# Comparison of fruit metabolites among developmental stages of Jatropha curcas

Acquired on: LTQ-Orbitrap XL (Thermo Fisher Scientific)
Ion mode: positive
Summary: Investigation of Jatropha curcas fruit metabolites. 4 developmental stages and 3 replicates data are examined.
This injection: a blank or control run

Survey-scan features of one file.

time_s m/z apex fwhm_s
1957 577.807 1.6e4 7
1959 1139.879 1.5e4 17
1961 562.336 1.7e4 21
1963 376.049 1.9e4 50
1963 199.157 1.5e4 37
1965 1080.218 1.5e4 24
1967 546.946 2.4e4 43
1970 534.936 5.6e4 11
1970 563.933 2.0e4 43
1970 1080.552 1.9e4 22
1970 199.133 1.9e4 35
1970 577.593 1.5e4 19
1970 235.198 1.5e4 43
1972 378.044 4.0e4 28
1972 259.238 1.7e4 22
1972 810.377 1.6e4 50
1972 173.154 1.5e4 17
1972 257.247 1.5e4 97
1974 213.146 3.3e4 17
1974 115.112 2.7e4 19
1974 236.222 1.6e4 17
1974 1140.133 1.6e4 22
1976 577.704 1.6e4 60
1976 110.009 1.5e4 11
1978 449.266 3.7e4 50
1980 286.238 1.4e4 37
1982 235.198 1.7e4 15
1982 284.961 1.6e4 9
1983 469.354 6.6e4 568
1983 341.117 2.2e4 8
1983 642.274 1.4e4 150
1985 826.410 2.4e4 22
1987 552.355 3.6e4 67
1987 288.290 3.3e4 11
1987 131.052 2.4e4 24
1987 151.039 1.9e4 28
1987 378.024 1.9e4 49
1987 810.378 1.8e4 60
1987 535.938 1.6e4 37
1987 199.132 1.5e4 8
1991 244.263 2.4e4 21
1991 577.620 1.5e4 17
1991 577.475 1.4e4 11
1993 535.271 4.9e4 19
1993 578.311 1.6e4 60
1995 308.243 1.8e4 24
1997 378.045 3.1e4 24
1999 235.169 3.8e4 52
1999 288.253 1.6e4 35
2000 376.028 1.9e4 45
2000 338.342 1.4e4 28
2002 563.934 1.4e4 20
2004 255.195 1.4e4 88
2010 307.990 2.4e4 37
2010 826.912 2.3e4 13
2010 810.889 1.9e4 26
2010 376.029 1.9e4 13
2010 609.263 1.7e4 26
2012 547.936 2.4e4 39
2013 304.285 6.0e4 11
2013 577.751 1.6e4 9
2015 559.254 1.7e4 17
2015 307.993 1.6e4 22
2015 552.856 1.5e4 11
2025 380.042 2.9e4 34
2025 200.237 2.1e4 19
2028 534.937 5.7e4 9
2030 577.490 1.4e4 30
2034 309.987 2.1e4 45
2034 199.159 1.8e4 30
2036 378.047 2.3e4 11
2036 609.263 1.5e4 28
2038 541.949 3.3e4 79
2038 357.245 2.8e4 28
2038 489.170 2.1e4 55
2038 258.243 1.6e4 13
2040 199.157 1.8e4 49
2040 535.938 1.6e4 40
2040 703.510 1.5e4 69
2041 1028.038 4.9e4 57
2041 237.102 4.2e4 34
2041 1081.221 1.5e4 10
2043 505.214 2.3e4 55
2045 869.494 3.2e4 42
2045 1043.525 2.4e4 64
2045 378.024 2.0e4 60
2045 1140.383 1.9e4 32
2047 473.198 2.5e4 51
2047 635.296 2.2e4 13
2047 404.319 2.0e4 74
2047 235.196 1.9e4 77
2047 213.148 1.5e4 25
2051 250.201 6.5e4 13
2051 534.936 5.7e4 17
2051 1141.658 4.9e4 160
2051 102.090 3.4e4 28
2051 1028.540 2.9e4 55
2051 243.099 1.9e4 11
2051 188.732 1.7e4 137
2053 870.497 1.9e4 32
2053 820.416 1.6e4 28
2053 199.133 1.6e4 9
2055 1133.742 2.3e4 64
2055 257.616 1.8e4 45
2055 1029.041 1.4e4 44
2057 223.096 6.6e4 9
2057 149.023 1.9e4 13
2057 236.188 1.6e4 55
2057 810.879 1.6e4 25
2059 338.277 3.8e4 57
2060 199.154 1.8e4 25
2062 541.950 2.6e4 17
2062 376.048 2.0e4 98
2062 376.027 1.8e4 62
2062 479.215 1.7e4 55
2062 577.425 1.6e4 13
2062 810.947 1.5e4 53
2064 1132.739 3.2e4 176
2064 1140.132 1.8e4 28
2064 427.378 1.8e4 17
2066 473.206 4.0e4 61
2068 1027.537 4.3e4 53
2070 829.391 1.6e4 64
2072 214.253 1.8e4 30
2074 343.296 5.0e4 11
2078 411.203 2.7e4 34
2078 199.159 1.6e4 23
2079 496.340 1.8e4 32
2081 1080.218 1.7e4 19
2083 235.191 3.7e4 28
2083 235.168 2.9e4 24
2085 1140.382 1.9e4 21
2087 547.935 2.3e4 11
2087 411.454 2.3e4 26
2087 376.028 2.0e4 23
2087 609.262 1.8e4 26
2087 189.148 1.7e4 7
2089 378.025 1.8e4 32
2089 199.155 1.7e4 21
2091 464.421 2.2e4 11
2091 411.701 2.0e4 30
2093 556.607 3.5e4 32
2093 1360.761 1.7e4 21
2094 419.442 2.7e4 13
2094 577.606 1.4e4 17
2094 1081.221 1.4e4 32
2096 1140.132 2.5e4 30
2096 509.288 2.0e4 15
2096 732.554 1.6e4 32
2098 810.887 1.9e4 43
2098 437.258 1.8e4 22
2102 810.447 1.8e4 60
2102 609.302 1.6e4 45
2102 217.180 1.5e4 9
2104 810.378 1.6e4 64
2106 125.986 5.7e4 159
2106 359.261 1.9e4 104
2106 577.381 1.5e4 19
2109 224.063 2.8e4 9
2111 378.024 1.4e4 41
2115 535.271 5.2e4 8
2115 107.070 1.8e4 71
2119 309.987 1.8e4 28
2121 235.175 7.7e4 41
2121 810.384 1.7e4 80
2121 378.025 1.5e4 35
2122 378.045 3.1e4 20
2122 609.263 1.5e4 58
2124 104.107 5.8e4 15
2126 570.827 3.0e4 17
2128 235.162 1.6e4 43
2130 309.004 1.8e4 48
2130 1080.217 1.8e4 20
2134 151.035 2.3e4 24
2134 259.238 1.5e4 22
2134 577.472 1.4e4 11
2134 557.276 1.4e4 41
2136 286.249 2.9e4 22
2136 577.420 1.7e4 60
2136 1081.220 1.4e4 26
2136 545.271 1.4e4 15
2137 548.270 1.9e4 31
2139 266.152 5.4e4 20
2139 577.301 1.4e4 24
2141 415.699 3.5e4 28
2141 535.939 1.6e4 20
2143 411.454 2.3e4 37
2145 378.044 3.3e4 50
2146 1361.764 1.9e4 20
2146 832.908 1.8e4 19
2150 188.726 1.6e4 176
2150 640.286 1.6e4 84
2150 578.311 1.4e4 72
2154 235.186 8.0e4 31
2154 1142.658 1.6e4 117
2156 148.060 1.7e4 82
2156 355.230 1.4e4 11
2158 293.234 1.7e4 60
2158 419.442 1.5e4 54
2160 810.890 1.7e4 21
2161 534.937 5.7e4 35
2161 223.988 1.9e4 17
2161 188.748 1.5e4 106
2163 558.920 2.4e4 15
2163 376.025 1.8e4 43
2165 810.388 1.7e4 15
2165 810.947 1.4e4 30
2167 378.044 3.4e4 75
2167 294.269 2.7e4 23
2167 548.604 1.7e4 17
2167 562.336 1.5e4 47
2167 159.006 1.4e4 13
2169 249.200 6.2e4 15
2169 336.274 3.2e4 25
2169 333.159 1.9e4 17
2169 266.226 1.6e4 19
2171 546.613 7.9e4 30
2171 249.216 2.9e4 15
2171 117.091 2.4e4 23
2171 294.272 2.2e4 17
2171 294.256 2.0e4 19
2171 231.195 2.0e4 17
2171 199.155 2.0e4 109
2173 350.290 3.9e4 19
2173 1361.263 2.3e4 11
2173 175.133 1.7e4 12
2175 249.201 6.3e4 26
2175 249.213 4.8e4 19
2175 322.295 3.9e4 21
2175 271.194 3.8e4 12
2175 144.080 2.5e4 14
2175 164.593 2.3e4 16
2175 378.047 1.9e4 21
2177 249.218 2.5e4 19
2177 144.982 2.1e4 30
2177 249.193 2.0e4 21
2177 577.656 1.6e4 16
2177 411.702 1.5e4 30
2179 235.175 7.3e4 34
2179 271.181 2.2e4 23
2179 505.361 2.1e4 17
2179 378.024 1.9e4 45
2181 740.522 2.3e4 15
2181 577.521 1.4e4 21
2182 235.169 4.0e4 36
2182 272.222 2.1e4 13
2184 535.271 6.5e4 11
2184 577.550 1.7e4 13
2184 235.196 1.5e4 80
2186 1080.887 2.3e4 50
2186 284.295 1.9e4 30
2186 235.164 1.6e4 43
2186 609.258 1.6e4 21
2186 236.188 1.6e4 40
2186 810.446 1.5e4 54
2188 577.497 1.5e4 15
2192 199.153 1.9e4 22
2195 732.554 2.1e4 62
2197 205.107 1.4e4 54
2199 415.700 3.1e4 18
2199 235.198 1.7e4 29
2199 397.217 1.6e4 19
2203 557.276 1.5e4 54
2204 235.175 7.3e4 21
2204 158.154 6.3e4 16
2204 378.024 1.7e4 22
2204 344.270 1.5e4 20
2206 235.187 4.5e4 14
2206 199.150 2.6e4 16
2206 188.747 1.9e4 31
2208 253.057 6.9e4 12
2208 253.112 6.1e4 7
2208 253.028 4.9e4 12
2208 253.052 4.2e4 14
2208 253.143 3.8e4 12
2208 253.145 3.4e4 12
2208 188.732 2.6e4 19
2208 577.309 2.2e4 12
2208 413.266 1.4e4 20
2210 650.178 5.1e4 7
2210 252.154 5.0e4 12
2210 252.078 2.9e4 16
2210 188.714 2.6e4 26
2210 937.560 2.6e4 10
2210 1361.263 2.4e4 14
2210 188.725 2.2e4 45
2210 307.990 2.2e4 64
2210 577.375 2.0e4 17
2210 188.717 1.9e4 43
2210 291.042 1.7e4 14
2210 252.619 1.6e4 12
2210 252.082 1.6e4 7
2210 149.407 1.6e4 12
2210 252.677 1.6e4 10
2210 253.318 1.5e4 12
2211 861.360 7.9e4 16
2211 275.068 6.8e4 12
2211 254.023 4.9e4 14
2211 199.153 3.7e4 9
2211 687.330 3.0e4 11
2211 188.730 2.8e4 35
2211 188.728 2.6e4 39
2211 188.719 2.6e4 21
2211 546.946 2.5e4 36
2211 188.735 2.4e4 39
2211 188.744 2.4e4 31
2211 188.737 2.4e4 39
2211 188.711 2.2e4 21
2211 188.741 2.1e4 33
2211 188.751 2.1e4 31
2211 188.708 1.8e4 30
2211 188.704 1.5e4 35
2211 188.754 1.5e4 23
2211 810.946 1.5e4 28
2211 198.054 1.4e4 48
2213 253.066 6.7e4 9
2213 253.059 6.5e4 12
2213 253.124 5.2e4 12
2213 224.078 4.3e4 9
2213 254.075 3.9e4 10
2213 254.100 3.9e4 11
2213 253.495 3.0e4 14
2213 188.722 2.5e4 31
2213 223.069 2.2e4 19
2213 114.091 1.6e4 17
2215 577.326 2.0e4 19
2215 383.259 2.0e4 24
2217 376.048 2.1e4 98
2217 378.023 1.6e4 9
2218 577.550 1.5e4 19
2220 577.499 1.4e4 12
2222 419.442 2.8e4 24
2222 302.269 1.9e4 12
2222 835.911 1.6e4 21
2222 427.378 1.6e4 73
2222 236.165 1.5e4 168
2222 342.300 1.4e4 40
2225 418.243 3.1e4 56
2225 810.388 1.6e4 11
2229 829.892 1.5e4 36
2229 473.206 1.4e4 49
2229 413.266 1.4e4 30
2232 577.236 2.0e4 14
2234 436.254 7.2e4 58
2234 111.020 4.0e4 71
2234 281.247 3.0e4 405
2234 107.070 1.8e4 13
2234 235.162 1.5e4 20
2236 457.233 3.6e4 51
2236 577.201 1.6e4 11
2238 1133.742 2.5e4 29
2238 235.165 1.7e4 43
2238 235.194 1.7e4 28
2238 1148.761 1.6e4 103
2239 235.175 8.0e4 37
2239 281.251 1.7e4 30
2239 378.023 1.5e4 69
2239 314.269 1.4e4 23
2241 235.197 2.0e4 50
2241 609.261 1.6e4 77
2241 810.950 1.5e4 36
2241 324.290 1.5e4 29
2243 141.959 3.4e4 179
2247 235.171 3.3e4 24
2249 1142.660 2.1e4 28
2249 237.102 1.7e4 5
2250 312.013 1.6e4 20
2250 112.018 1.5e4 67
2252 547.936 2.0e4 41
2252 577.385 1.5e4 15
2254 535.605 3.1e4 13
2254 1361.765 2.1e4 20
2256 1080.887 2.5e4 33
2258 447.251 4.1e4 20
2258 505.254 3.9e4 26
2258 500.298 3.0e4 30
2258 553.930 2.9e4 11
2258 521.227 1.7e4 26
2258 226.155 1.5e4 38
2260 311.258 4.8e4 28
2260 307.991 2.4e4 11
2260 137.133 1.6e4 90
2260 261.113 1.5e4 18
2260 1115.055 1.4e4 18
2260 419.692 1.4e4 13
2263 102.093 3.1e4 20
2265 534.937 5.7e4 83
2267 404.319 2.4e4 31
2269 292.248 6.6e4 13
2269 1146.755 6.5e4 138
2269 522.355 3.5e4 30
2271 264.217 7.8e4 15
2271 247.190 6.8e4 15
2271 269.172 5.0e4 13
2271 278.232 2.1e4 11
2271 542.283 1.9e4 26
2271 436.342 1.5e4 105
2273 378.024 2.0e4 65
2273 810.447 1.8e4 126
2273 188.724 1.5e4 215
